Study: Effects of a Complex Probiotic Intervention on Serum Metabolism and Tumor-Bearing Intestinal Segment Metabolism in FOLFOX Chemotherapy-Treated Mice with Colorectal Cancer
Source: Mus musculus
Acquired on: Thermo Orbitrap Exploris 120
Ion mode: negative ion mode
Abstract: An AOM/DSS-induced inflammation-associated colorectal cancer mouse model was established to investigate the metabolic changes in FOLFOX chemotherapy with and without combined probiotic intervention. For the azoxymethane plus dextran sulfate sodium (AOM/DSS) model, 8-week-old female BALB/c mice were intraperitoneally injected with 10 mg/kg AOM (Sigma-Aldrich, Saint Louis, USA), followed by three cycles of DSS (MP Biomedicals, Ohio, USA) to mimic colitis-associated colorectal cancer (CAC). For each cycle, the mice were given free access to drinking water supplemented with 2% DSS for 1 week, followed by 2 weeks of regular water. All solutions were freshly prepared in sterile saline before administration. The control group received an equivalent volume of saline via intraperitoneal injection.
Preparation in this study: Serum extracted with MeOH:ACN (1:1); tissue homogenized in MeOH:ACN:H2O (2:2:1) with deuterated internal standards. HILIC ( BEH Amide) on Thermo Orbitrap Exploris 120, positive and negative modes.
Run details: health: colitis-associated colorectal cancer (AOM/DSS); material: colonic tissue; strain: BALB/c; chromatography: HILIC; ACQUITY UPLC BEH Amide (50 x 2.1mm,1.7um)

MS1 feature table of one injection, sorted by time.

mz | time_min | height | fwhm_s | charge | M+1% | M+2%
325.062 | 2.51 | 1.2e5 | 11 | - | - | -
221.092 | 2.52 | 1.4e6 | 3 | - | - | -
203.045 | 2.52 | 1.2e6 | 7 | 1 | 11 | -
272.098 | 2.52 | 1.1e6 | 5 | 1 | 19 | 15
237.972 | 2.52 | 7.0e5 | 6 | - | - | -
226.082 | 2.52 | 6.6e5 | 9 | 1 | 10 | -
284.267 | 2.52 | 6.2e5 | 53 | 1 | 11 | -
285.084 | 2.52 | 5.1e5 | 4 | - | - | -
308.054 | 2.52 | 4.7e5 | 5 | - | - | -
215.108 | 2.52 | 4.3e5 | 5 | - | - | -
227.066 | 2.52 | 3.7e5 | 8 | - | - | -
253.946 | 2.52 | 3.3e5 | 6 | - | - | -
234.998 | 2.52 | 2.9e5 | 6 | - | - | -
318.112 | 2.52 | 2.8e5 | 3 | - | - | -
301.059 | 2.52 | 2.5e5 | 3 | - | - | -
291.094 | 2.52 | 2.5e5 | 5 | - | - | -
288.059 | 2.52 | 2.3e5 | 4 | - | - | -
167.020 | 2.52 | 2.3e5 | 24 | - | - | -
87.045 | 2.52 | 2.3e5 | 3 | - | - | -
302.155 | 2.52 | 1.9e5 | 3 | - | - | -
346.190 | 2.52 | 1.8e5 | 3 | - | - | -
371.050 | 2.52 | 1.8e5 | 4 | - | - | -
328.979 | 2.52 | 1.7e5 | 3 | - | - | -
231.082 | 2.52 | 1.6e5 | 4 | - | - | -
379.066 | 2.52 | 1.6e5 | 4 | - | - | -
393.240 | 2.52 | 1.5e5 | 6 | - | - | -
304.033 | 2.52 | 1.4e5 | 3 | - | - | -
283.255 | 2.52 | 1.3e5 | 69 | - | - | -
250.972 | 2.52 | 1.3e5 | 6 | - | - | -
161.009 | 2.52 | 1.3e5 | 7 | - | - | -
241.038 | 2.52 | 1.3e5 | 3 | - | - | -
194.045 | 2.52 | 1.2e5 | 5 | - | - | -
322.076 | 2.53 | 1.5e6 | 3 | - | - | -
372.105 | 2.53 | 4.7e5 | 3 | - | - | -
321.079 | 2.53 | 4.0e5 | 3 | - | - | -
219.080 | 2.53 | 3.9e5 | 3 | - | - | -
254.079 | 2.53 | 3.6e5 | 3 | - | - | -
205.065 | 2.53 | 3.5e5 | 3 | - | - | -
318.027 | 2.53 | 3.2e5 | 3 | - | - | -
275.117 | 2.53 | 3.1e5 | 5 | - | - | -
385.071 | 2.53 | 2.4e5 | 3 | - | - | -
131.034 | 2.53 | 2.0e5 | 11 | - | - | -
428.250 | 2.53 | 1.6e5 | 3 | - | - | -
219.100 | 2.53 | 1.4e5 | 3 | - | - | -
234.986 | 2.53 | 1.3e5 | 6 | - | - | -
146.082 | 2.53 | 1.2e5 | 3 | - | - | -
437.212 | 2.54 | 1.3e6 | 3 | 1 | 20 | -
303.080 | 2.54 | 6.3e5 | 4 | - | - | -
300.105 | 2.54 | 5.2e5 | 3 | - | - | -
244.099 | 2.54 | 2.5e5 | 3 | - | - | -
319.053 | 2.54 | 2.4e5 | 3 | - | - | -
354.101 | 2.54 | 2.2e5 | 6 | - | - | -
316.079 | 2.54 | 2.1e5 | 3 | - | - | -
364.122 | 2.54 | 1.5e5 | 3 | - | - | -
392.118 | 2.56 | 2.9e5 | 4 | - | - | -
410.129 | 2.56 | 2.3e5 | 4 | - | - | -
370.077 | 2.56 | 2.1e5 | 6 | - | - | -
346.161 | 2.56 | 1.5e5 | 5 | - | - | -
481.202 | 2.56 | 1.4e5 | 3 | - | - | -
285.093 | 2.57 | 4.3e5 | 3 | - | - | -
439.192 | 2.57 | 3.1e5 | 3 | - | - | -
359.013 | 2.57 | 1.5e5 | 4 | - | - | -
428.175 | 2.57 | 1.4e5 | 3 | - | - | -
278.114 | 2.58 | 8.8e5 | 3 | 1 | 17 | -
102.056 | 2.58 | 1.8e5 | 4 | - | - | -
247.165 | 2.58 | 1.2e5 | 3 | - | - | -
253.216 | 2.59 | 1.1e6 | 71 | - | - | -
144.030 | 2.59 | 8.3e5 | 17 | - | - | -
344.134 | 2.59 | 6.1e5 | 5 | 1 | 18 | -
235.075 | 2.59 | 4.3e5 | 3 | - | - | -
385.160 | 2.59 | 4.3e5 | 3 | - | - | -
342.118 | 2.59 | 3.0e5 | 3 | - | - | -
427.170 | 2.59 | 2.8e5 | 5 | - | - | -
338.087 | 2.59 | 1.9e5 | 3 | - | - | -
281.013 | 2.59 | 1.8e5 | 5 | - | - | -
374.144 | 2.59 | 1.2e5 | 5 | - | - | -
155.020 | 2.60 | 1.4e6 | 4 | - | - | -
179.055 | 2.60 | 1.4e6 | 5 | 1 | 8 | -
244.082 | 2.60 | 1.1e6 | 5 | 1 | 11 | -
119.034 | 2.60 | 6.7e5 | 5 | - | - | -
99.008 | 2.60 | 5.9e5 | 15 | - | - | -
327.191 | 2.60 | 5.3e5 | 3 | - | - | -
330.166 | 2.60 | 4.0e5 | 5 | 1 | 17 | -
296.226 | 2.60 | 3.4e5 | 3 | - | - | -
548.374 | 2.60 | 2.8e5 | 3 | - | - | -
159.029 | 2.60 | 2.2e5 | 5 | - | - | -
197.056 | 2.60 | 1.3e5 | 5 | - | - | -
364.280 | 2.61 | 1.5e6 | 3 | - | - | -
296.181 | 2.61 | 1.2e6 | 3 | - | - | -
310.149 | 2.61 | 9.9e5 | 3 | 1 | 17 | -
262.092 | 2.61 | 8.8e5 | 5 | 1 | 14 | -
154.036 | 2.61 | 8.6e5 | 13 | 1 | 5 | -
225.108 | 2.61 | 8.0e5 | 5 | 1 | 8 | -
227.139 | 2.61 | 7.1e5 | 4 | 1 | 11 | -
208.118 | 2.61 | 6.7e5 | 4 | 1 | 8 | -
351.176 | 2.61 | 5.6e5 | 3 | - | - | -
308.134 | 2.61 | 5.0e5 | 3 | - | - | -
393.186 | 2.61 | 4.6e5 | 3 | - | - | -
177.040 | 2.61 | 3.9e5 | 5 | - | - | -
189.066 | 2.61 | 3.8e5 | 4 | - | - | -
